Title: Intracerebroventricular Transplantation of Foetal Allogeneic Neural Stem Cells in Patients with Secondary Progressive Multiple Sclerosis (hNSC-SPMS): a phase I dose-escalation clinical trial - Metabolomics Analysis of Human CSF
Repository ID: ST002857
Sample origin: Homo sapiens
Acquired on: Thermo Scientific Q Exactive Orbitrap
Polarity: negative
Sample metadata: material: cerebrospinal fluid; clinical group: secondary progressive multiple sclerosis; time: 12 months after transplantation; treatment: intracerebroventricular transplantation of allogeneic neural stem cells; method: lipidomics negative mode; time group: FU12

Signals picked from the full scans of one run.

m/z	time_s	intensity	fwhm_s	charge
138.0548	140	3.9e4	5	-
453.0916	140	3.7e4	9	-
176.0821	140	3.6e4	11	-
177.1024	140	2.8e4	4	-
279.2333	140	2.3e4	4	-
437.0251	141	1.2e5	4	-
453.0377	141	1.2e5	4	-
507.1392	141	8.9e4	5	-
731.0672	141	7.9e4	3	-
274.9719	141	7.9e4	3	-
525.0783	141	6.2e4	4	-
473.1093	141	5.9e4	4	-
434.3202	141	5.8e4	13	-
582.1048	141	5.1e4	5	-
463.3282	141	4.8e4	4	-
473.0626	141	4.7e4	4	-
507.0140	141	4.7e4	7	-
493.1244	141	4.6e4	5	-
282.9870	141	4.5e4	6	-
505.0179	141	3.6e4	7	-
803.1050	141	3.6e4	4	-
235.9790	141	3.4e4	12	-
158.0812	141	3.1e4	10	-
239.1401	141	2.7e4	7	-
148.0506	141	2.5e4	7	-
127.0864	141	2.2e4	6	-
161.0710	141	1.9e4	7	-
603.0889	142	7.5e4	3	-
490.9978	142	5.8e4	5	-
241.1809	142	4.5e4	6	-
655.0683	142	3.7e4	9	-
327.0942	142	3.5e4	5	-
130.0398	142	3.1e4	10	-
270.1815	142	2.5e4	3	-
166.0977	142	2.1e4	5	-
397.2448	143	4.4e4	2	-
413.2213	143	2.8e4	3	-
214.1445	143	2.5e4	7	-
259.1192	143	3.0e4	6	-
248.1404	144	4.2e4	8	-
323.2203	144	2.4e4	4	-
389.8817	144	1.2e5	4	-
371.1202	144	3.7e4	5	-
171.1129	144	3.5e4	9	-
358.9934	145	7.3e4	11	-
202.0290	145	5.0e4	6	-
507.0488	145	4.5e4	16	-
137.0263	145	2.9e4	7	-
430.0171	146	9.6e4	4	-
301.0409	146	8.0e4	5	-
212.1287	146	5.7e4	14	-
430.6852	146	5.0e4	7	-
153.0659	146	3.0e4	9	-
157.0608	146	2.2e4	9	-
140.0705	146	9.5e4	28	-
511.0071	146	9.1e4	13	-
157.0972	146	6.2e4	8	-
573.0894	146	4.9e4	5	-
623.1252	146	4.4e4	11	-
662.0559	147	1.1e5	7	1
418.9592	147	8.4e4	5	-
638.0345	147	8.3e4	7	1
554.3465	147	6.5e4	5	-
179.9041	147	5.9e4	8	-
159.9746	147	4.0e4	14	-
185.1176	147	3.8e4	15	-
143.1067	147	3.0e4	11	-
182.0816	147	6.1e4	10	-
238.9570	147	5.3e4	4	-
192.9806	147	4.4e4	8	-
199.1331	147	4.1e4	20	-
283.1663	148	1.1e5	23	-
259.1188	148	8.3e4	5	-
434.0117	148	4.6e4	19	-
192.1139	148	3.4e4	3	-
321.0622	148	1.2e5	13	-
355.0005	148	7.3e4	8	-
391.0196	148	5.7e4	3	-
455.0482	148	5.4e4	5	-
193.0978	149	3.0e4	4	-
223.6808	149	9.4e4	9	-
463.0956	149	7.9e4	7	-
239.1617	149	7.3e4	7	-
284.2675	149	6.9e4	4	-
333.1382	149	6.5e4	12	-
683.0924	149	4.8e4	2	-
164.8202	149	4.6e4	3	-
355.9987	150	7.5e4	11	-
269.1510	150	7.0e4	31	-
224.6748	150	6.7e4	9	-
500.0729	150	3.8e4	3	-
567.0890	151	1.0e5	3	-
613.0762	151	9.3e4	5	1
525.0406	151	6.4e4	2	-
313.0424	151	1.1e5	5	-
228.1597	152	9.2e4	3	-
407.2653	152	8.4e4	9	-
253.0749	152	8.2e4	8	-
243.0355	153	1.2e5	6	-
271.0130	154	9.8e4	11	-
